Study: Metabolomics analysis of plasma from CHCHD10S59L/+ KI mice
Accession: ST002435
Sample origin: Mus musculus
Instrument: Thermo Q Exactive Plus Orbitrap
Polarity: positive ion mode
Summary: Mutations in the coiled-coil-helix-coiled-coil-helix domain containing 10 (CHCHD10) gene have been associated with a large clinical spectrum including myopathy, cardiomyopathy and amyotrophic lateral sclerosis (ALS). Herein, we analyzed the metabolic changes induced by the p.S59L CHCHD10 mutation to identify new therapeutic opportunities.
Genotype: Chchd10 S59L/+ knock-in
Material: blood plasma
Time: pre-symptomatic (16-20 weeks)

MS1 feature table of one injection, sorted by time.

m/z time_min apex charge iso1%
74.061 7.27 4.1e5 - -
122.925 7.27 5.5e5 - -
112.896 7.27 4.4e5 - -
854.532 7.28 1.2e6 1 56
770.512 7.28 1.1e6 1 46
822.565 7.28 9.8e5 1 47
61.041 7.28 4.6e5 - -
833.576 7.28 3.9e5 - -
749.591 7.28 3.3e5 1 32
838.535 7.28 1.4e6 - -
836.519 7.28 4.9e5 1 53
355.203 7.30 5.3e5 - -
393.159 7.30 3.5e5 1 21
839.538 7.30 7.1e5 1 45
844.510 7.30 3.2e5 - -
401.296 7.30 3.0e5 - -
730.541 7.30 1.2e6 1 37
61.041 7.30 4.8e5 - -
125.000 7.31 4.7e5 - -
400.795 7.31 6.4e5 - -
98.985 7.31 4.6e5 - -
72.082 7.31 4.3e5 - -
399.787 7.31 2.7e5 2 65
701.562 7.32 2.7e5 1 46
74.097 7.33 5.5e5 - -
720.593 7.33 1.9e6 1 46
88.076 7.33 1.1e6 - -
812.548 7.34 1.6e6 1 51
866.497 7.34 3.2e5 1 59
138.055 7.35 8.4e5 1 9
61.041 7.35 5.0e5 - -
325.166 7.35 6.6e5 1 12
802.561 7.35 6.4e5 1 49
72.082 7.35 4.9e5 - -
786.567 7.35 9.0e5 1 44
720.556 7.35 7.6e5 1 41
838.565 7.35 5.4e5 - -
413.803 7.35 3.8e5 2 56
785.591 7.36 3.7e5 - -
391.789 7.36 3.4e5 - -
325.668 7.36 3.4e5 - -
392.797 7.37 1.5e6 2 51
112.076 7.37 5.3e5 - -
61.041 7.37 5.5e5 - -
324.229 7.38 6.4e5 1 22
852.544 7.38 3.2e5 1 51
390.782 7.38 3.1e5 - -
805.545 7.39 3.6e5 - -
706.540 7.39 1.5e6 1 42
802.526 7.39 4.3e5 1 45
386.779 7.39 1.1e6 1 12
125.000 7.39 3.1e5 - -
804.541 7.40 7.5e5 - -
74.061 7.40 3.4e5 - -
794.534 7.41 1.1e6 1 53
86.909 7.41 3.7e5 - -
132.102 7.41 2.1e6 1 8
387.281 7.41 6.0e5 - -
72.082 7.41 4.4e5 - -
770.536 7.42 5.4e5 1 59
858.589 7.42 2.9e5 1 43
839.568 7.42 2.8e5 - -
172.095 7.42 9.6e5 - -
188.069 7.42 4.0e5 - -
114.092 7.43 4.8e5 - -
84.912 7.45 1.6e6 - -
61.041 7.45 5.2e5 - -
86.909 7.45 6.1e5 - -
70.066 7.45 3.1e5 - -
756.556 7.46 1.0e6 1 46
810.531 7.46 5.0e5 1 47
842.594 7.46 4.0e5 1 56
752.489 7.47 3.3e5 1 49
812.518 7.48 1.2e6 1 52
786.531 7.49 1.3e6 1 46
418.313 7.50 2.9e5 - -
856.546 7.50 6.7e5 1 51
61.041 7.50 5.1e5 - -
840.577 7.50 5.0e5 1 48
805.544 7.50 4.9e5 - -
400.795 7.50 2.9e5 2 46
804.540 7.53 9.9e5 - -
820.538 7.53 3.8e5 1 62
817.581 7.53 1.3e6 - -
273.218 7.54 6.2e5 1 16
777.585 7.54 4.6e5 - -
830.557 7.54 1.3e6 1 48
321.218 7.55 6.6e5 1 19
74.061 7.55 3.8e5 - -
748.515 7.55 3.5e5 1 37
73.085 7.55 1.4e6 - -
804.578 7.57 6.3e5 1 40
826.528 7.57 4.7e5 1 61
854.558 7.57 2.9e5 1 42
852.545 7.57 3.2e5 1 59
86.097 7.59 4.7e5 - -
650.477 7.61 5.9e5 1 42
404.298 7.61 5.8e5 2 44
386.779 7.61 5.0e5 2 48
154.098 7.62 9.8e5 1 9
173.129 7.62 2.8e5 - -
61.041 7.62 5.1e5 - -
201.124 7.62 3.2e5 1 11
812.546 7.63 1.7e6 1 46
567.238 7.63 4.9e5 1 39
802.524 7.63 4.2e5 - -
496.318 7.63 7.9e5 1 34
534.274 7.63 5.8e5 1 36
518.300 7.63 4.9e5 1 29
86.097 7.65 8.2e5 1 7
856.574 7.65 4.8e5 1 56
380.257 7.67 3.9e5 1 21
720.483 7.68 4.7e5 1 39
120.102 7.69 4.9e5 - -
712.457 7.69 3.5e5 1 41
746.499 7.70 5.3e5 1 49
714.473 7.73 7.9e5 1 40
732.483 7.73 3.5e5 1 37
325.166 7.73 7.3e5 2 41
70.066 7.74 3.1e5 - -
622.446 7.75 9.9e5 1 34
834.588 7.75 3.7e5 - -
692.452 7.75 6.3e5 - -
500.290 7.77 4.3e5 1 35
462.334 7.77 7.2e5 1 28
484.316 7.77 6.6e5 1 28
828.542 7.79 2.0e6 1 47
708.483 7.80 1.2e6 1 35
728.488 7.83 5.5e5 1 40
704.488 7.83 8.2e5 1 41
374.281 7.84 1.4e6 1 23
702.473 7.84 3.3e5 - -
282.120 7.84 1.2e6 1 13
718.468 7.86 1.1e6 1 39
240.102 7.86 3.7e5 1 14
686.441 7.89 1.0e6 1 42
704.452 7.89 7.3e5 1 40
744.483 7.89 3.6e5 1 54
112.076 7.90 5.4e5 - -
806.557 7.91 1.1e6 1 46
114.092 7.94 4.2e5 - -
706.468 7.95 3.9e5 1 38
688.457 7.96 5.9e5 1 41
690.473 7.98 1.8e6 1 40
716.428 7.98 8.1e5 1 38
700.456 8.01 1.1e6 1 39
194.139 8.01 7.0e5 1 9
846.553 8.01 4.5e5 - -
58.066 8.02 3.3e5 - -
86.061 8.03 9.4e5 - -
672.426 8.03 4.9e5 1 36
88.076 8.03 1.4e6 - -
104.136 8.03 3.6e5 - -
104.080 8.03 5.3e5 - -
675.445 8.03 3.1e5 - -
104.119 8.05 2.2e6 1 5
313.213 8.05 7.6e5 - -
788.546 8.05 4.6e5 - -
106.087 8.06 2.0e6 - -
83.061 8.06 1.4e6 - -
744.446 8.06 2.8e5 1 49
58.066 8.06 1.4e6 - -
88.076 8.07 1.4e6 1 6
717.454 8.08 4.0e5 - -
664.420 8.08 1.0e6 - -
61.041 8.08 7.7e5 - -
59.074 8.09 4.3e5 - -
734.499 8.09 5.7e5 - -
716.452 8.10 7.1e5 - -
665.423 8.10 5.0e5 1 27
88.076 8.11 1.6e6 - -
104.135 8.12 1.3e6 - -
519.392 8.12 1.3e6 1 30
104.071 8.12 3.3e5 - -
696.474 8.12 2.7e5 - -
686.441 8.13 6.6e5 1 45
143.118 8.13 5.4e5 - -
104.137 8.13 3.9e5 - -
104.080 8.14 8.6e5 - -
86.061 8.14 6.9e5 - -
271.202 8.14 4.1e5 - -
126.092 8.15 5.6e5 - -
718.467 8.15 5.3e5 1 50
674.442 8.15 1.7e6 1 40
307.202 8.16 5.5e5 - -
700.397 8.16 4.3e5 1 32
758.463 8.16 3.1e5 1 43
688.397 8.17 2.2e6 1 35
672.423 8.18 1.5e6 1 36
684.424 8.18 3.4e5 1 33
704.452 8.18 2.9e5 1 56
86.061 8.20 6.0e5 - -
94.066 8.21 2.8e5 - -
692.452 8.21 8.4e5 1 40
702.437 8.21 3.5e5 1 37
678.473 8.22 5.3e5 1 48
104.071 8.23 9.0e5 - -
758.572 8.24 4.5e5 1 54
120.102 8.24 3.7e5 - -
594.414 8.25 8.8e5 1 34
489.381 8.25 8.3e5 1 28
746.462 8.25 5.2e5 - -
676.457 8.25 5.2e5 - -
180.102 8.25 3.0e5 - -
680.452 8.25 5.2e5 1 34
224.113 8.25 2.9e5 - -
688.457 8.28 1.6e6 1 43
448.318 8.28 7.6e5 1 24
636.389 8.30 2.2e6 1 37
706.468 8.30 1.5e6 1 40
650.405 8.30 8.7e5 1 34
61.041 8.30 4.9e5 - -
660.425 8.31 1.2e6 1 43
744.448 8.31 3.0e5 - -
112.076 8.33 5.6e5 - -
704.392 8.34 7.0e5 1 40
688.420 8.34 1.1e6 1 39
184.074 8.34 9.8e5 1 7
691.440 8.34 4.4e5 - -
662.429 8.36 1.3e6 1 42
690.436 8.36 1.1e6 - -
678.436 8.36 4.5e5 1 33
74.097 8.37 1.8e6 - -
705.455 8.37 5.4e5 - -
676.420 8.37 5.3e5 - -
678.472 8.37 4.0e5 1 45
684.411 8.37 3.6e5 1 42
760.478 8.37 3.5e5 1 42
684.366 8.37 3.0e5 1 36
674.381 8.37 6.1e5 1 36
658.408 8.38 6.6e5 - -
799.672 8.39 8.9e5 1 53
704.452 8.39 1.4e6 - -
650.441 8.39 8.0e5 1 39
809.656 8.39 7.8e5 1 57
158.093 8.41 3.5e5 - -
674.441 8.42 1.2e6 1 40
785.656 8.43 1.5e6 1 47
674.405 8.44 5.8e5 1 41
596.336 8.45 2.9e5 1 33
112.076 8.46 5.4e5 - -
652.420 8.47 1.2e6 1 33
114.092 8.47 5.1e5 - -
702.436 8.47 3.4e5 1 39
718.431 8.48 9.9e5 1 42
61.041 8.48 5.2e5 - -
783.640 8.48 4.5e5 1 49
604.339 8.48 2.7e5 1 28
566.383 8.48 1.6e6 1 32
698.381 8.48 6.5e5 1 42
682.408 8.48 4.8e5 1 40
827.666 8.48 4.3e5 1 52
663.408 8.49 5.4e5 - -
672.426 8.49 2.7e5 1 40
144.066 8.50 1.1e6 - -
86.061 8.50 5.8e5 - -
662.405 8.50 1.4e6 - -
622.373 8.50 1.4e6 1 35
114.092 8.50 4.8e5 1 8
161.131 8.50 3.1e5 - -
662.436 8.50 3.1e5 - -
58.066 8.50 2.8e5 - -
686.381 8.51 3.4e5 - -
86.061 8.51 5.5e5 - -
180.004 8.51 2.8e5 - -
61.041 8.52 5.7e5 - -
670.349 8.52 4.2e5 - -
58.066 8.52 2.8e5 - -
572.336 8.53 6.8e5 - -
86.061 8.53 5.4e5 - -
124.087 8.54 3.1e5 - -
580.399 8.54 7.6e5 1 33
757.625 8.55 8.2e5 1 50
645.401 8.56 9.7e5 - -
661.374 8.56 4.5e5 1 42
704.416 8.56 8.4e5 1 47
649.393 8.58 4.0e5 - -
714.377 8.58 3.3e5 - -
648.389 8.59 1.1e6 - -
144.102 8.59 5.3e5 - -
705.593 8.59 4.5e5 1 48
732.447 8.59 6.1e5 1 44
808.573 8.59 3.6e5 - -
86.061 8.60 6.2e5 - -
638.405 8.60 4.6e5 - -
550.352 8.60 3.9e5 1 32
522.357 8.60 3.0e5 - -
622.410 8.62 1.5e6 - -
639.413 8.62 8.1e5 1 38
727.577 8.62 3.0e5 1 47
684.365 8.64 2.7e5 1 36
305.162 8.66 1.0e6 1 16
660.389 8.66 3.1e5 - -
611.416 8.66 2.8e5 1 35
731.608 8.67 1.9e6 1 46
304.143 8.67 6.5e5 2 40
729.593 8.68 2.1e6 1 46
718.432 8.68 5.6e5 - -
84.082 8.69 8.5e5 1 6
624.389 8.69 5.3e5 1 36
608.430 8.69 2.8e5 1 35
548.336 8.72 5.9e5 1 30
259.166 8.72 5.2e5 1 14
665.424 8.72 4.2e5 - -
525.191 8.72 3.1e5 - -
680.449 8.72 3.0e5 - -
758.572 8.72 2.9e5 1 44
120.102 8.73 4.1e5 - -
717.593 8.73 3.8e5 - -
114.092 8.73 4.6e5 - -
61.041 8.74 5.4e5 - -
112.076 8.74 5.4e5 1 9
173.129 8.74 3.5e5 - -
678.436 8.74 2.1e6 1 39
650.441 8.74 1.3e6 1 37
632.394 8.75 3.7e5 - -
285.182 8.75 3.8e5 - -
202.119 8.76 6.4e5 1 11
127.051 8.76 4.9e5 - -
524.336 8.77 9.0e5 - -
552.367 8.78 1.7e6 1 30
634.373 8.78 4.6e5 1 36
726.562 8.79 5.8e5 1 25
125.000 8.79 4.9e5 - -
184.074 8.80 2.1e6 1 6
86.061 8.80 5.9e5 - -
648.424 8.80 5.4e5 - -
741.533 8.81 2.2e6 1 40
664.420 8.81 1.1e6 - -
725.559 8.81 1.3e6 - -
98.985 8.81 5.3e5 - -
660.388 8.81 2.8e5 1 41
608.466 8.82 2.8e5 1 36
86.061 8.82 5.2e5 - -
676.361 8.82 5.1e5 1 44
610.374 8.82 3.6e5 1 40
304.143 8.82 5.5e5 2 39
739.518 8.83 7.3e5 1 47
666.472 8.84 1.2e6 1 35
494.325 8.84 8.5e5 1 32
723.544 8.84 5.5e5 1 43
118.062 8.85 5.6e5 - -
692.451 8.85 3.5e5 - -
660.365 8.86 1.6e6 1 36
644.392 8.86 1.0e6 1 38
144.066 8.86 9.8e5 - -
720.446 8.86 4.8e5 1 41
727.517 8.86 4.2e5 - -
636.425 8.86 1.1e6 - -
711.543 8.87 3.3e5 1 43
644.334 8.87 7.4e5 - -
628.360 8.87 5.2e5 - -
637.428 8.87 4.5e5 - -
634.410 8.87 3.6e5 1 42
83.061 8.88 1.2e6 - -
650.440 8.91 5.4e5 1 39
624.388 8.91 4.0e5 1 42
674.345 8.91 3.5e5 1 37
664.455 8.92 2.9e5 1 47
74.097 8.92 7.5e5 - -
72.082 8.92 5.6e5 - -
71.069 8.93 1.6e6 - -
675.546 8.93 1.4e6 1 41
117.068 8.93 6.3e5 - -
61.041 8.93 5.8e5 - -
622.374 8.94 5.4e5 1 31
658.409 8.94 4.8e5 1 33
86.061 8.94 6.5e5 1 6
680.415 8.94 3.8e5 1 31
608.429 8.95 5.3e5 1 26
60.045 8.95 4.0e5 - -
61.041 8.95 5.5e5 - -
688.361 8.95 4.4e5 - -
114.092 8.96 5.0e5 - -
59.061 8.96 2.8e5 - -
524.336 8.97 8.9e5 1 28
114.067 8.97 3.5e5 - -
302.208 8.97 2.9e5 - -
186.113 8.98 6.2e5 1 13
60.045 8.99 7.7e5 - -
88.040 8.99 4.6e5 - -
203.140 9.00 5.7e5 - -
607.390 9.00 5.4e5 - -
648.329 9.00 4.4e5 1 39
646.350 9.00 4.0e5 1 39
112.076 9.01 5.1e5 - -
637.392 9.01 8.9e5 - -
666.399 9.01 3.4e5 1 35
61.041 9.02 5.5e5 - -
719.572 9.02 3.0e5 1 50
86.061 9.02 5.7e5 - -
692.416 9.02 9.4e5 1 43
261.145 9.02 6.2e5 1 10
606.414 9.04 8.4e5 - -
297.135 9.04 3.0e5 2 35
155.082 9.05 4.8e5 1 10
618.378 9.05 4.8e5 1 38
706.431 9.05 4.5e5 1 43
638.441 9.05 2.2e6 1 34
664.420 9.05 9.2e5 1 42
